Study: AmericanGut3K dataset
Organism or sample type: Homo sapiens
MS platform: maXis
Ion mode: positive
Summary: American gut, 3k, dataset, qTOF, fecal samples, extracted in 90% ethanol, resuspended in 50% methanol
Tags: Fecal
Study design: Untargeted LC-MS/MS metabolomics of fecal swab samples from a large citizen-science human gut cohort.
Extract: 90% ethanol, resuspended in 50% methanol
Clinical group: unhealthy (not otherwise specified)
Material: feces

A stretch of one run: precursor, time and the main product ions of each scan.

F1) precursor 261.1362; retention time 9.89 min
+++ (above 50% of base peak)	94.0414	126.0285	149.0618	160.0890
++ (15-50%)	125.0332	144.0793	180.1008	182.1548	191.9006	200.0743	200.1066	243.1142

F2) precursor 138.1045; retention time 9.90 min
+++ (above 50% of base peak)	138.1040
+ (below 15%)	94.0629	98.0818	110.0663	115.9993

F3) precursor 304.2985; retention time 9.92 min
+++ (above 50% of base peak)	304.2980
+ (below 15%)	87.9760	91.0552	138.9765	168.0351	168.0698	170.0314	190.0210	213.2453	215.0024	220.1315	242.2555	247.1627	302.3064

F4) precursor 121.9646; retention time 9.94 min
+++ (above 50% of base peak)	121.9660
++ (15-50%)	121.0768	122.0775	122.0998

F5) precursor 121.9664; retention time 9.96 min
+++ (above 50% of base peak)	121.9660
+ (below 15%)	105.0702

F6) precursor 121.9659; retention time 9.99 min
+++ (above 50% of base peak)	121.9669
+ (below 15%)	82.0384	83.0594

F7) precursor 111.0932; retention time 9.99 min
+++ (above 50% of base peak)	111.0920
+ (below 15%)	84.0819	97.0099

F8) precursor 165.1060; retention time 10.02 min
+++ (above 50% of base peak)	124.0866
+ (below 15%)	83.0631	84.0537	106.0679	123.0953	124.0499	124.1143	125.0728	126.0735	137.1081	147.0898	148.0863	149.0872

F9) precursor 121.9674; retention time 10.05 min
+++ (above 50% of base peak)	121.9658
+ (below 15%)	98.9502

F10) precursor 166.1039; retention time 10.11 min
+++ (above 50% of base peak)	124.0879
+ (below 15%)	82.0670	83.0617	84.0449	96.0478	120.0872	124.0068	125.0749	126.0754	138.0750	138.0972	148.0852	149.0842	151.0111

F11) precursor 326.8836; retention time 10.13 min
+++ (above 50% of base peak)	90.9771	158.9655
++ (15-50%)	190.9049
+ (below 15%)	104.9894	147.0154	165.1122	176.9765	188.9620	191.0253	241.0778	243.0559	281.9066	310.3045	325.2164

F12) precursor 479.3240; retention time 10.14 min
+++ (above 50% of base peak)	479.3267
+ (below 15%)	124.9378	150.1362	158.9671	219.0456	226.9451	296.0823	311.1346	329.1217	366.0008	367.2025	368.1834	413.2051	444.3871

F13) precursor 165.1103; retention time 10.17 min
+++ (above 50% of base peak)	124.0883
++ (15-50%)	148.0895
+ (below 15%)	83.0597	103.0546	107.0594	121.0761	122.0758	122.0994	123.0918	124.0567	125.0703	135.1036	147.0897	149.0830

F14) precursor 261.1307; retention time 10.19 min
+++ (above 50% of base peak)	261.1342
+ (below 15%)	90.9779	126.0277	134.0689	158.9640	175.1136	179.1131	184.0942	218.1296

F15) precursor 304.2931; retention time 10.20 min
+++ (above 50% of base peak)	91.0556	147.0128	167.0480	170.0298	190.0239	212.2470	236.9928	250.1802	255.0123	302.3073
++ (15-50%)	82.0278	213.2466	221.0744	226.0694

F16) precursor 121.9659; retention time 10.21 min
+++ (above 50% of base peak)	121.9676
+ (below 15%)	77.0385	80.0509

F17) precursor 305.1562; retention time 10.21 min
+++ (above 50% of base peak)	305.1577
++ (15-50%)	91.0564	212.2391
+ (below 15%)	82.0246	87.9778	105.0029	123.1202	168.0386	186.1063	190.0219	197.0939	236.9993	258.0024	262.0630

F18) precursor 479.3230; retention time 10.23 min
+++ (above 50% of base peak)	479.3222
+ (below 15%)	107.9697	124.9370	129.0705	133.0874	195.9718	209.0370	226.9502	236.9925	244.1013	273.1577	276.0379	298.0205	311.1358

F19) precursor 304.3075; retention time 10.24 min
+++ (above 50% of base peak)	87.9780	104.0118	151.0107	168.0371	170.0337	212.2397
++ (15-50%)	124.0818	153.8037	162.9961	190.0258	191.0836	257.9875	258.0120	302.2671

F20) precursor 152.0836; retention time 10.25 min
+++ (above 50% of base peak)	81.0424	94.0657	109.0730	111.0901	112.0340	123.0873	124.0834	135.0918
++ (15-50%)	125.0719

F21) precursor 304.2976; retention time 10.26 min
+++ (above 50% of base peak)	304.3006
++ (15-50%)	151.0138	168.0432	190.0249	212.2376	258.0049
+ (below 15%)	91.0552	105.0030	113.0636	123.0765	155.9658	259.0016	274.2757	302.1696

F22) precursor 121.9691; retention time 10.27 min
+++ (above 50% of base peak)	121.9663
+ (below 15%)	80.9428	82.0643	90.9377

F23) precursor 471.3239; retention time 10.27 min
+++ (above 50% of base peak)	471.3309
++ (15-50%)	235.9063
+ (below 15%)	81.0694	135.1173	137.0547	171.0131	184.8900	221.1419	233.0302	244.1177	289.1803	430.9594	468.1299	469.3180

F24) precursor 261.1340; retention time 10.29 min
+++ (above 50% of base peak)	261.1310
+ (below 15%)	90.9788	126.0280	135.0880	158.9639	233.0778	259.1138

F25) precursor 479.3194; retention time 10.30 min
+++ (above 50% of base peak)	479.3264
+ (below 15%)	87.0436	133.0868	142.9583	175.0614	176.0666	241.1355	256.9973	311.1429	320.9838	403.7121	410.3007	477.3397	477.6603

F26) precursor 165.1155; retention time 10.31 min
+++ (above 50% of base peak)	124.0872	165.1139
+ (below 15%)	83.0613	85.0719	123.0253	123.0967	125.0717	125.0878	147.0914	148.0857	148.1273

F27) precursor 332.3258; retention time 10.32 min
+++ (above 50% of base peak)	124.0857	240.2703	329.7061
++ (15-50%)	91.0533	92.0551	125.0927	128.9521	148.1867	162.9993	241.2667	330.2363

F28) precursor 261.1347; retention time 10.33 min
+++ (above 50% of base peak)	90.9784	125.0357	148.0677	164.1182	180.1373	195.1176	216.0137	216.0382	217.1608	221.1361	238.8824	244.1470	246.1541	259.2952

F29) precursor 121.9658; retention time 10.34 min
+++ (above 50% of base peak)	121.9666
+ (below 15%)	98.5853

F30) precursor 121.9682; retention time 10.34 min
+++ (above 50% of base peak)	121.9667
+ (below 15%)	80.0481

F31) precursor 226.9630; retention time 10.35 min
+++ (above 50% of base peak)	90.9773	158.9660
+ (below 15%)	80.9482	115.0551	167.0792	184.2087

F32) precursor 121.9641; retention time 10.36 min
+++ (above 50% of base peak)	121.9665
+ (below 15%)	83.0650

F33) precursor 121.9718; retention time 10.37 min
+++ (above 50% of base peak)	80.0507	83.0607	103.9561

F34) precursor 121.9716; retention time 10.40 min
+++ (above 50% of base peak)	95.0616	103.9539	106.0668

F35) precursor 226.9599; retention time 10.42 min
+++ (above 50% of base peak)	90.9773
++ (15-50%)	158.9644
+ (below 15%)	128.0587	167.0945

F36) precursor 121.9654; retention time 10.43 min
+++ (above 50% of base peak)	121.9660
++ (15-50%)	122.0709	122.0982
+ (below 15%)	121.0413	121.0745	122.0104

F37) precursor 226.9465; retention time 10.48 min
+++ (above 50% of base peak)	90.9782
++ (15-50%)	158.9637
+ (below 15%)	95.0874	103.9114	111.1139	122.0783	146.0707	151.1321	161.9712	181.0754	185.0884	198.1021	204.0245

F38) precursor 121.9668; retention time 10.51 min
+++ (above 50% of base peak)	121.9656
++ (15-50%)	122.0957
+ (below 15%)	121.0950	122.0695
